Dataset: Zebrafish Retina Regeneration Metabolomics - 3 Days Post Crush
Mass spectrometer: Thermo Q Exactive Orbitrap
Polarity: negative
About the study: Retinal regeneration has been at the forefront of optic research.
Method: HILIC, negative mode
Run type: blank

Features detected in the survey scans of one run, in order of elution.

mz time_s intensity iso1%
233.867 323 3.7e4 -
529.906 323 3.1e4 -
197.012 323 3.1e4 -
337.797 323 3.1e4 -
314.848 323 3.0e4 -
239.872 324 2.0e5 -
242.873 324 2.0e5 -
99.925 324 2.0e5 -
160.892 324 8.0e4 -
316.848 324 6.4e4 -
219.007 324 4.6e4 -
191.983 324 4.4e4 -
202.903 324 4.2e4 -
294.943 324 3.9e4 -
212.928 324 3.8e4 -
144.074 324 3.7e4 -
320.851 324 3.1e4 -
174.040 324 3.0e4 -
135.075 325 1.7e5 -
133.013 325 1.5e5 -
96.975 325 7.7e4 -
204.904 325 5.0e4 -
412.906 325 4.1e4 -
333.951 325 4.0e4 -
237.978 325 3.6e4 -
270.936 325 3.5e4 -
222.955 325 2.8e4 -
159.971 325 2.6e4 -
330.957 325 2.5e4 -
176.950 325 2.0e4 -
101.980 326 2.1e5 -
156.997 326 1.8e5 -
162.893 326 9.5e4 -
142.974 326 8.1e4 -
278.001 326 7.1e4 -
112.998 326 6.2e4 -
320.998 326 5.7e4 -
238.994 326 5.4e4 -
170.090 326 5.2e4 -
158.942 326 4.6e4 -
161.893 326 4.3e4 -
214.968 326 4.3e4 -
262.990 326 3.5e4 -
332.851 326 2.4e4 -
152.043 326 2.2e4 -
127.014 327 2.2e5 -
141.013 327 2.0e5 -
159.893 327 5.9e4 -
256.958 327 3.8e4 -
116.021 327 3.4e4 -
454.901 327 2.7e4 -
137.024 328 2.3e5 12
398.983 328 2.0e5 -
399.981 328 1.9e5 -
481.984 328 1.2e5 -
480.986 328 1.2e5 -
160.943 328 9.9e4 -
400.978 328 8.2e4 -
453.904 328 5.7e4 -
314.983 328 5.4e4 -
482.981 328 4.8e4 -
434.933 328 4.1e4 -
116.932 328 4.1e4 -
203.904 328 3.9e4 -
535.907 328 3.7e4 -
198.905 328 3.0e4 -
179.035 328 2.8e4 -
92.033 328 2.5e4 -
381.010 329 1.6e5 -
234.959 329 1.1e5 -
202.906 329 5.9e4 -
100.925 329 2.8e4 -
294.987 329 2.4e4 -
314.931 330 2.2e5 -
114.948 330 2.0e5 -
171.066 330 1.2e5 -
148.969 330 9.4e4 -
208.985 330 7.9e4 -
201.957 330 7.5e4 -
147.962 330 5.5e4 -
276.943 330 5.4e4 -
218.942 330 4.9e4 -
562.989 330 4.8e4 -
563.987 330 3.5e4 -
133.923 330 3.3e4 -
199.911 330 3.2e4 -
102.019 330 3.1e4 -
336.965 331 2.0e5 -
172.981 331 2.0e5 -
126.030 331 1.9e5 -
116.034 331 1.8e5 -
170.007 331 1.7e5 -
198.931 331 1.7e5 -
173.081 331 1.6e5 -
123.008 331 1.6e5 -
141.012 331 1.4e5 -
174.001 331 1.2e5 -
128.034 331 1.2e5 -
463.013 331 1.1e5 -
171.027 331 1.0e5 -
